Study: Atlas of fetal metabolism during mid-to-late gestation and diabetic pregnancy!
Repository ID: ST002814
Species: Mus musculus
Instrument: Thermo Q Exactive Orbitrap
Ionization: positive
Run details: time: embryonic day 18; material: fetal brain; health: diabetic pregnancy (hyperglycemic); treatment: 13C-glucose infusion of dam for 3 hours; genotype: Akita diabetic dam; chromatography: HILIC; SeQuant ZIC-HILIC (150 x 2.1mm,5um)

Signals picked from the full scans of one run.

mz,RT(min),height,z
202.8915,18.67,5.1e4,-
306.8830,18.67,5.0e4,-
590.7770,18.67,3.8e4,-
322.8312,18.67,3.7e4,-
366.8207,18.67,3.5e4,-
628.7329,18.67,3.1e4,-
156.9451,18.67,2.3e4,-
712.7139,18.67,1.7e4,-
490.8208,18.67,1.7e4,-
690.7321,18.67,1.5e4,-
404.7765,18.67,1.3e4,-
466.7765,18.67,1.2e4,-
94.9183,18.67,1.1e4,-
144.9210,18.67,1.1e4,-
284.8753,18.67,9.0e3,-
136.9459,18.67,8.9e3,-
244.9245,18.67,7.9e3,-
324.8291,18.67,7.5e3,-
344.8387,18.73,8.2e4,-
80.9542,18.73,4.5e4,-
176.8654,18.73,2.2e4,-
160.9077,18.73,2.1e4,-
608.7489,18.73,2.0e4,-
160.8930,18.73,1.9e4,-
346.8367,18.73,1.9e4,-
728.6886,18.73,1.8e4,-
928.5992,18.73,1.3e4,-
790.6878,18.73,1.2e4,-
766.6426,18.73,1.1e4,-
683.6921,18.73,1.1e4,-
282.8386,18.78,1.6e5,-
122.9454,18.78,1.6e5,-
606.7509,18.78,5.5e4,-
444.7948,18.78,5.0e4,-
244.8829,18.78,4.5e4,-
382.7946,18.78,4.2e4,-
176.8999,18.78,3.9e4,-
160.9544,18.78,3.6e4,-
338.8049,18.78,3.4e4,-
160.9224,18.78,3.1e4,-
544.7509,18.78,2.9e4,-
94.9397,18.78,2.9e4,-
506.7951,18.78,2.9e4,-
744.6623,18.78,2.7e4,-
406.8392,18.78,2.4e4,-
222.9012,18.78,2.3e4,-
706.7064,18.78,2.1e4,-
446.7927,18.78,1.6e4,-
806.6633,18.78,1.4e4,-
420.7507,18.78,1.3e4,-
124.9435,18.78,1.2e4,-
340.8031,18.78,1.2e4,-
384.7925,18.78,1.1e4,-
582.7066,18.78,1.1e4,-
174.8955,18.78,1.0e4,-
866.5977,18.78,8.1e3,-
795.6377,18.78,8.0e3,-
351.1302,18.78,7.8e3,-
360.8126,18.84,1.6e5,-
322.8569,18.84,1.6e5,-
218.8653,18.84,9.9e4,-
79.9901,18.84,8.3e4,-
622.7248,18.84,8.0e4,-
300.8105,18.84,8.0e4,-
180.8710,18.84,7.9e4,-
262.8549,18.84,6.0e4,-
522.7689,18.84,5.8e4,-
176.9367,18.84,5.4e4,-
176.8482,18.84,5.3e4,-
362.8104,18.84,4.8e4,-
232.0397,18.84,4.7e4,-
398.7687,18.84,4.7e4,-
176.8669,18.84,4.4e4,-
94.9542,18.84,4.2e4,-
240.8730,18.84,4.0e4,-
324.8547,18.84,3.8e4,-
644.7068,18.84,3.8e4,1
624.7230,18.84,3.8e4,1
284.8368,18.84,3.7e4,-
137.9800,18.84,3.5e4,-
176.8685,18.84,3.5e4,-
354.7786,18.84,3.2e4,-
176.8826,18.84,3.0e4,-
760.6367,18.84,2.8e4,-
540.7407,18.84,2.7e4,-
152.9198,18.84,2.7e4,-
153.9574,18.84,2.4e4,-
421.1720,18.84,2.3e4,-
89.0689,18.84,2.2e4,-
524.7673,18.84,2.1e4,-
164.8972,18.84,1.8e4,-
762.6353,18.84,1.6e4,-
746.6615,18.84,1.5e4,-
273.0727,18.84,1.5e4,-
724.6793,18.84,1.5e4,1
824.6362,18.84,1.3e4,-
692.6792,18.84,1.2e4,-
882.5724,18.84,1.2e4,-
944.5744,18.84,1.2e4,-
176.8431,18.84,1.2e4,-
498.7247,18.84,1.1e4,-
356.7765,18.84,1.1e4,-
178.9025,18.84,1.1e4,-
178.9362,18.84,1.1e4,-
81.9883,18.84,1.1e4,-
684.6920,18.84,1.1e4,-
482.7510,18.84,1.1e4,-
782.6168,18.84,1.1e4,-
112.9313,18.84,9.9e3,-
598.6794,18.84,9.6e3,-
159.9584,18.84,9.5e3,-
694.6832,18.84,8.5e3,-
228.0060,18.84,8.4e3,-
302.8087,18.84,8.1e3,-
78.9485,18.84,8.0e3,-
342.8271,18.84,7.9e3,-
250.0397,18.84,7.8e3,-
775.6608,18.84,7.7e3,-
351.0981,18.84,7.6e3,-
753.6472,18.84,7.5e3,-
784.6142,18.84,7.0e3,-
653.6921,18.84,6.9e3,-
794.6371,18.84,6.3e3,-
602.7144,18.84,6.2e3,-
591.7244,18.84,6.0e3,-
376.7866,18.89,1.8e5,-
238.8750,18.89,1.7e5,-
314.7863,18.89,1.5e5,-
140.9172,18.89,1.3e5,-
438.7868,18.89,1.0e5,-
460.7686,18.89,7.6e4,-
340.8286,18.89,7.2e4,-
422.8129,18.89,6.9e4,-
234.8392,18.89,6.8e4,-
277.0939,18.89,6.7e4,1
476.7426,18.89,6.4e4,-
378.7845,18.89,5.9e4,-
198.9223,18.89,5.8e4,-
316.7843,18.89,5.4e4,-
538.7427,18.89,5.3e4,-
638.6985,18.89,5.2e4,-
660.6804,18.89,4.2e4,1
440.7847,18.89,3.7e4,-
94.9195,18.89,3.6e4,-
172.9190,18.89,3.6e4,-
560.7245,18.89,3.2e4,1
414.7429,18.89,3.0e4,-
640.6971,18.89,3.0e4,1
478.7406,18.89,2.9e4,-
462.7665,18.89,2.8e4,-
722.6797,18.89,2.6e4,-
676.6543,18.89,2.6e4,-
194.8765,18.89,2.6e4,-
738.6531,18.89,2.3e4,-
370.7525,18.89,2.0e4,-
400.7665,18.89,1.9e4,-
143.9264,18.89,1.9e4,-
160.8954,18.89,1.8e4,-
424.8107,18.89,1.7e4,-
822.6362,18.89,1.7e4,-
98.9261,18.89,1.6e4,-
860.5927,18.89,1.6e4,-
245.9781,18.89,1.5e4,-
94.9327,18.89,1.5e4,-
240.8856,18.89,1.4e4,-
260.8981,18.89,1.4e4,-
280.8268,18.89,1.3e4,-
198.8980,18.89,1.3e4,-
846.6179,18.89,1.2e4,-
862.5913,18.89,1.2e4,-
178.8462,18.89,1.1e4,-
734.6695,18.89,1.1e4,-
741.6576,18.89,1.1e4,-
840.6076,18.89,1.1e4,-
776.6100,18.89,1.1e4,-
350.0061,18.89,1.1e4,-
708.7048,18.89,9.8e3,-
946.5719,18.89,9.7e3,-
634.7146,18.89,9.7e3,-
682.6618,18.89,9.5e3,-
784.6487,18.89,9.5e3,-
960.5477,18.89,9.0e3,-
462.1446,18.89,8.7e3,-
133.9792,18.89,8.3e3,-
220.8635,18.89,8.3e3,-
380.7828,18.89,8.2e3,-
664.6790,18.89,8.2e3,-
546.7490,18.89,8.0e3,-
792.6353,18.89,7.8e3,-
962.5448,18.89,7.6e3,-
178.8988,18.89,7.6e3,-
710.6565,18.89,7.3e3,-
180.9855,18.89,7.3e3,-
686.6957,18.89,6.3e3,-
288.0058,18.95,1.0e5,1
243.9798,18.95,8.8e4,-
176.8120,18.95,4.6e4,-
94.9051,18.95,3.5e4,-
212.0592,18.95,3.2e4,-
176.8836,18.95,3.0e4,-
